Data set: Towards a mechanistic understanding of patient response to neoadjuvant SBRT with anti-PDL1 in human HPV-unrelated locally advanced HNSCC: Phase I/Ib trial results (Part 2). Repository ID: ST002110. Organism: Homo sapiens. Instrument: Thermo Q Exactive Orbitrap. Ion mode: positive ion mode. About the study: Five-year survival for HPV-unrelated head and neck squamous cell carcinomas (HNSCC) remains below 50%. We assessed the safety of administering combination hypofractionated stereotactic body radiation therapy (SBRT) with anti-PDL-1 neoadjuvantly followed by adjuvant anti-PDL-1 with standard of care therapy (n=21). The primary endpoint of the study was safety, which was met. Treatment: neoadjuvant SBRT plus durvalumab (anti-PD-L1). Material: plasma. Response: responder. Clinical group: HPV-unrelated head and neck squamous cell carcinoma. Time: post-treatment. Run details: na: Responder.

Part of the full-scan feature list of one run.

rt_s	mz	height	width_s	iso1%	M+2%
45	114.073	5.5e4	4	-	-
45	141.006	5.1e4	5	-	-
45	214.032	4.6e4	4	-	-
45	153.128	3.6e4	2	-	-
45	660.081	3.2e5	8	29	-
45	156.984	1.9e5	4	-	-
45	443.986	1.3e5	13	-	-
45	300.201	1.3e5	4	-	-
45	379.991	1.3e5	6	-	-
45	217.979	1.1e5	4	-	-
45	158.981	7.0e4	3	-	-
45	283.262	6.4e4	33	-	-
45	153.033	4.2e4	3	-	-
45	120.025	3.4e4	4	-	-
46	233.113	2.4e5	7	-	-
46	370.999	2.3e5	8	-	-
46	139.018	2.1e5	6	-	-
46	122.547	2.1e5	1	-	-
46	97.076	1.5e5	12	-	-
46	384.994	1.4e5	5	-	-
46	124.956	1.1e5	5	-	-
46	112.519	8.7e4	5	-	-
46	94.546	7.1e4	2	-	-
46	417.962	6.8e4	3	-	-
46	155.003	6.6e4	7	-	-
46	75.044	4.9e4	5	-	-
46	111.055	4.7e4	61	-	-
46	115.957	3.9e4	3	-	-
46	674.076	2.8e5	7	27	24
46	90.507	1.5e5	2	-	-
46	299.105	1.1e5	8	-	-
46	73.398	5.3e4	4	-	-
46	101.047	5.3e4	5	-	-
46	113.107	5.0e4	4	-	-
46	527.181	4.7e4	5	-	-
46	152.071	4.7e4	11	-	-
46	131.118	4.4e4	4	-	-
46	899.259	2.0e5	2	27	-
46	952.172	1.9e5	6	-	-
46	664.088	1.6e5	8	47	-
46	915.231	1.3e5	2	26	-
46	647.102	1.3e5	4	63	-
46	236.957	1.2e5	4	-	-
46	178.949	7.5e4	6	-	-
46	103.058	5.2e4	3	-	-
46	624.139	4.7e4	5	-	-
46	937.214	4.3e4	5	-	-
46	609.146	1.8e5	5	-	-
46	186.539	1.8e5	5	-	-
46	878.281	1.5e5	4	-	-
46	123.532	5.4e4	4	-	-
46	656.086	4.6e4	3	-	-
46	251.009	4.5e4	3	-	-
47	175.031	1.9e5	4	-	-
47	112.519	5.5e4	5	-	-
47	96.515	7.0e4	3	-	-
47	123.080	3.9e4	3	-	-
48	135.003	1.2e5	3	-	-
48	168.983	1.1e5	11	-	-
48	192.050	1.1e5	11	-	-
48	386.991	9.4e4	6	-	-
48	70.013	7.7e4	3	-	-
48	195.526	3.9e4	6	-	-
48	186.113	3.8e4	3	-	-
48	169.086	3.6e4	2	-	-
48	163.039	2.4e4	2	-	-
48	641.108	3.7e5	7	-	-
48	117.102	3.6e5	3	-	-
48	586.191	3.0e5	7	31	-
48	87.092	2.7e5	2	-	-
48	114.055	2.0e5	3	-	-
48	210.009	1.7e5	5	-	-
48	355.011	1.7e5	12	-	-
48	646.102	1.7e5	3	-	-
48	99.092	1.6e5	4	-	-
48	106.086	1.4e5	3	-	-
48	663.090	1.3e5	2	-	-
48	89.071	1.1e5	4	-	-
48	368.994	9.2e4	2	-	-
48	343.016	8.5e4	12	-	-
48	933.197	8.5e4	4	93	64
48	176.010	8.0e4	7	-	-
48	953.175	7.7e4	6	-	-
48	631.129	7.5e4	5	-	-
48	357.008	7.2e4	3	-	-
48	140.991	6.2e4	5	-	-
48	956.176	6.0e4	3	-	-
48	394.145	5.8e4	5	-	-
48	91.027	5.4e4	2	-	-
48	140.068	4.6e4	7	-	-
48	101.107	3.6e4	4	-	-
48	83.038	3.0e4	3	-	-
48	75.057	2.3e4	2	-	-
48	877.279	3.3e5	3	-	-
48	90.507	1.5e5	3	-	-
48	636.104	7.6e4	12	-	-
48	72.044	6.3e4	7	-	-
48	90.091	5.7e4	6	-	-
48	921.196	5.2e4	7	-	-
48	133.101	3.9e4	14	-	-
49	108.023	1.2e5	6	-	-
49	634.104	1.0e5	4	-	-
49	391.284	8.3e4	58	-	-
49	121.023	4.8e4	5	-	-
49	142.123	2.4e4	2	-	-
49	120.026	5.4e4	2	-	-
49	113.071	1.6e5	53	-	-
49	130.988	7.1e4	9	-	-
49	140.082	5.8e4	7	-	-
49	112.023	3.2e4	3	-	-
50	73.065	3.9e4	4	-	-
50	190.084	2.9e4	5	-	-
50	251.009	2.8e4	2	-	-
50	116.107	1.9e5	9	-	-
50	134.039	1.4e5	7	-	-
50	352.016	1.0e5	9	-	-
50	106.520	8.0e4	8	-	-
50	955.199	6.2e4	3	-	-
50	112.519	6.1e4	5	-	-
50	131.985	5.0e4	4	-	-
50	179.093	4.7e4	3	-	-
50	112.967	3.2e4	1	-	-
51	129.980	4.8e4	8	-	-
51	359.007	4.1e4	3	-	-
51	159.083	2.5e4	2	-	-
51	205.126	1.5e5	2	-	-
51	369.041	1.2e5	13	-	-
51	107.019	4.7e4	3	-	-
51	142.984	3.9e4	5	-	-
51	182.014	3.7e4	8	-	-
51	203.067	2.7e4	8	-	-
51	187.097	1.1e5	3	-	-
51	134.118	9.8e4	6	-	-
51	175.108	8.7e4	3	-	-
51	292.960	4.1e4	2	-	-
51	696.016	3.8e4	4	-	-
51	293.243	3.5e4	2	-	-
51	142.987	3.0e4	4	-	-
51	94.065	2.9e4	2	-	-
52	629.105	2.1e5	13	32	-
52	129.018	6.2e4	4	-	-
52	113.060	6.2e4	56	-	-
52	220.051	3.2e4	37	-	-
52	125.060	2.8e4	3	-	-
52	133.032	1.7e5	2	-	-
52	229.012	1.6e5	3	-	-
52	462.175	1.5e5	4	-	-
52	229.154	1.4e5	3	-	-
52	356.009	1.1e5	13	-	-
52	193.034	8.4e4	3	-	-
52	231.007	7.5e4	3	-	-
52	172.004	6.5e4	8	-	-
52	187.985	6.4e4	4	-	-
52	289.981	6.0e4	6	-	-
52	434.991	5.9e4	18	-	-
52	147.029	5.5e4	5	-	-
52	127.979	4.2e4	10	-	-
52	181.122	3.8e4	4	-	-
52	139.112	3.7e4	6	-	-
52	148.988	3.6e4	4	-	-
52	123.044	1.6e5	6	-	-
52	205.028	1.0e5	2	-	-
52	192.069	7.2e4	3	-	-
52	174.034	4.6e4	6	-	-
52	357.008	4.0e4	10	-	-
52	275.009	4.0e4	1	-	-
52	230.009	3.5e4	2	-	-
53	114.055	2.0e5	7	-	-
53	147.044	1.0e5	2	-	-
53	353.009	7.0e4	12	-	-
53	175.024	6.8e4	4	-	-
53	171.006	4.4e4	9	-	-
53	113.107	3.6e4	3	-	-
53	344.013	3.3e5	31	15	-
53	302.019	2.9e5	24	-	-
53	226.128	2.7e5	3	-	-
53	177.087	2.5e5	20	-	-
53	219.047	2.4e5	53	-	-
53	231.084	1.3e5	3	-	-
53	236.074	9.2e4	7	-	-
53	130.978	6.9e4	8	-	-
53	202.029	6.6e4	3	-	-
53	694.019	6.1e4	7	-	-
53	162.076	5.9e4	4	-	-
53	186.993	5.4e4	7	-	-
53	145.049	5.3e4	3	-	-
53	538.035	4.8e4	6	-	-
53	176.055	4.7e4	23	-	-
53	708.037	4.6e4	16	-	-
53	447.992	4.6e4	4	-	-
53	252.943	4.4e4	10	-	-
53	388.020	4.3e4	13	-	-
53	127.039	4.1e4	22	-	-
53	216.018	4.0e4	4	-	-
53	428.036	4.0e4	12	-	-
53	691.011	3.9e4	16	-	-
53	230.982	3.9e4	3	-	-
53	122.060	3.8e4	54	-	-
53	716.023	3.7e4	3	-	-
53	163.075	3.7e4	3	-	-
53	101.096	3.6e4	51	-	-
53	126.091	3.5e4	5	-	-
53	250.147	3.1e4	4	-	-
53	127.075	4.9e4	13	-	-
53	169.097	4.7e4	6	-	-
54	115.087	1.1e5	16	-	-
54	98.096	5.7e4	13	-	-
54	85.028	4.9e4	10	-	-
54	173.081	4.8e4	7	-	-
54	172.133	3.8e4	3	-	-
54	238.952	3.7e4	23	-	-
54	176.128	3.5e4	3	-	-
54	228.232	3.5e4	9	-	-
54	363.036	1.3e5	27	-	-
54	158.081	5.7e4	8	-	-
54	368.995	4.4e4	24	-	-
54	324.001	4.0e4	8	-	-
54	138.055	3.4e4	4	-	-
54	137.964	2.3e4	2	-	-
54	157.086	4.1e4	10	-	-
54	128.071	4.0e4	50	-	-
54	190.987	2.7e4	6	-	-
55	695.018	7.2e4	17	-	-
55	175.013	2.0e5	22	-	-
55	196.091	4.7e4	46	-	-
55	163.075	3.5e4	36	-	-
55	101.011	3.5e4	6	-	-
55	97.040	3.1e4	6	-	-
56	214.003	8.5e4	11	-	-
56	127.087	3.4e4	4	-	-
56	120.026	4.1e4	9	-	-
56	185.154	2.9e4	2	-	-
56	172.977	2.7e5	17	-	-
56	119.049	5.0e4	3	-	-
56	97.065	2.8e4	8	-	-
57	369.024	1.7e5	41	-	-
57	348.014	1.1e5	23	-	-
57	338.016	6.6e4	41	-	-
57	87.055	6.3e4	47	-	-
57	160.133	5.8e4	21	-	-
57	406.030	4.7e4	6	-	-
57	305.018	4.5e4	36	-	-
57	389.972	2.3e4	3	-	-
57	86.060	2.8e5	19	-	-
57	175.511	1.7e5	17	-	-
57	111.092	5.5e4	39	-	-
57	142.123	5.4e4	22	-	-
57	118.065	2.9e4	4	-	-
57	157.122	2.7e4	4	-	-
57	109.515	9.8e4	42	-	-
57	78.999	4.1e4	28	-	-
58	139.112	3.8e4	16	-	-
58	227.200	2.9e4	10	-	-
58	88.023	2.8e4	10	-	-
58	181.122	2.7e4	5	-	-
58	179.093	4.1e4	4	-	-
58	126.091	3.5e4	5	-	-
58	176.128	3.2e4	3	-	-
58	87.100	9.4e4	12	-	-
58	85.065	7.0e4	17	-	-
58	120.102	6.0e4	23	-	-
58	477.103	4.0e4	9	-	-
58	172.133	3.2e4	2	-	-
58	121.023	3.2e4	2	-	-
58	125.530	3.2e4	3	-	-
58	154.050	2.6e4	4	-	-
58	156.981	2.4e4	2	-	-
59	123.080	2.7e4	5	-	-
59	101.011	3.6e4	3	-	-
59	335.018	6.2e4	43	-	-
59	92.071	4.6e4	15	-	-
59	172.018	2.3e4	2	-	-
60	326.937	2.8e4	4	-	-
60	209.154	2.7e4	2	-	-
60	137.964	2.8e4	7	-	-
60	135.117	2.5e4	2	-	-
60	155.070	2.4e4	3	-	-
60	87.080	4.3e4	59	-	-
60	235.169	2.7e4	3	-	-
61	101.011	3.6e4	3	-	-
61	201.972	2.6e4	3	-	-
61	101.509	8.0e4	53	-	-
61	161.128	3.1e4	5	-	-
61	716.022	2.9e4	11	-	-
61	97.040	2.8e4	8	-	-
62	194.117	9.1e4	7	-	-
62	87.044	4.2e4	56	-	-
62	208.039	4.0e4	25	-	-
62	118.978	2.8e4	6	-	-
62	289.981	2.8e4	6	-	-
62	94.065	2.7e4	5	-	-
62	196.045	2.5e4	8	-	-
62	389.973	2.2e4	2	-	-
62	79.018	5.8e4	49	-	-
62	199.001	3.2e4	3	-	-
63	393.001	9.7e4	38	-	-
63	103.095	9.0e4	23	-	-
63	489.958	5.8e4	11	-	-
63	153.998	4.2e4	13	-	-
63	353.045	3.9e4	38	-	-
63	157.122	2.9e4	6	-	-
63	144.043	2.7e4	3	-	-
63	185.154	2.6e4	5	-	-
63	291.951	2.6e4	4	-	-
63	126.055	2.4e4	2	-	-
63	127.075	4.6e4	2	-	-
63	123.117	3.2e4	6	-	-
63	213.185	2.2e4	3	-	-
64	143.931	6.8e4	56	-	-
64	153.127	4.0e4	54	-	-
64	101.011	2.7e4	2	-	-
64	127.972	4.9e4	49	-	-
64	196.024	3.8e4	12	-	-
64	199.169	2.8e4	1	-	-
64	94.545	2.7e4	2	-	-
64	290.978	2.4e4	5	-	-
64	252.174	2.1e4	3	-	-
65	181.026	1.9e5	9	-	-
65	349.007	1.4e5	56	-	-
65	153.066	1.2e5	6	-	-
65	373.015	1.0e5	36	-	-
65	226.083	7.6e4	6	-	-
65	198.052	4.9e4	8	-	-
65	127.075	4.3e4	2	-	-
65	160.097	3.8e4	16	-	-
65	143.107	3.5e4	12	-	-
65	116.524	3.4e4	17	-	-
65	120.026	3.2e4	3	-	-
65	172.133	2.6e4	6	-	-
65	137.096	2.5e4	4	-	-
65	185.128	2.4e4	1	-	-
65	133.930	9.0e4	53	-	-
65	146.081	7.5e4	12	-	-
65	174.012	3.6e4	27	-	-
65	125.060	2.4e4	5	-	-
65	83.037	2.2e4	2	-	-
66	69.070	2.8e4	6	-	-
66	218.139	1.6e5	3	-	-
66	153.033	3.3e4	40	-	-
66	145.980	2.9e4	9	-	-
66	75.063	2.4e4	8	-	-
66	370.024	1.5e5	35	-	-
66	378.041	1.4e5	38	18	-
66	355.025	1.4e5	38	-	-
66	154.967	1.1e5	51	-	-
66	144.138	1.1e5	18	-	-
66	145.134	1.1e5	16	-	-
66	237.954	8.9e4	20	-	-
66	128.107	5.6e4	28	-	-
66	336.018	5.4e4	40	-	-
66	358.996	5.3e4	41	-	-
66	352.046	4.4e4	37	-	-
66	139.087	4.2e4	25	-	-
66	351.020	4.0e4	10	-	-
66	133.097	3.7e4	25	-	-
66	187.984	3.5e4	6	-	-
66	124.039	3.1e4	12	-	-
66	159.084	2.9e4	9	-	-
66	94.065	2.8e4	5	-	-
66	234.170	2.8e4	3	-	-
66	172.018	2.7e4	34	-	-
66	138.980	2.7e4	11	-	-
66	174.112	2.6e4	5	-	-
66	155.993	2.6e4	6	-	-
66	86.084	2.4e4	6	-	-
66	173.117	2.2e4	3	-	-
66	197.992	2.2e4	4	-	-
66	156.102	2.1e4	8	-	-
67	488.960	3.5e4	23	-	-
67	188.070	3.1e4	5	-	-
67	185.154	3.1e4	3	-	-
67	369.351	2.6e4	2	-	-
67	224.988	3.4e4	9	-	-
67	123.080	2.8e4	4	-	-
68	122.547	1.1e5	4	-	-
68	162.149	9.9e4	22	-	-
68	99.044	9.8e4	56	-	-
68	355.042	5.7e4	35	-	-
68	127.075	4.3e4	3	-	-
68	173.081	3.4e4	30	-	-
68	201.976	3.2e4	2	-	-
68	324.001	3.1e4	8	-	-
68	157.097	3.1e4	14	-	-
68	166.004	2.7e4	25	-	-
68	70.492	2.7e4	3	-	-
68	161.128	2.7e4	7	-	-
68	116.082	2.6e4	5	-	-
68	509.990	2.3e4	4	-	-
68	135.926	2.2e4	3	-	-
68	104.107	3.7e5	23	-	-
68	125.107	1.8e5	23	-	-
68	143.118	9.9e4	19	-	-
68	388.046	8.2e4	27	-	-
68	127.123	6.8e4	15	-	-
68	85.078	4.2e4	27	-	-
68	134.045	3.1e4	19	-	-
68	113.107	2.9e4	13	-	-
68	86.079	2.6e4	2	-	-
68	203.067	2.6e4	6	-	-
68	185.128	2.5e4	4	-	-
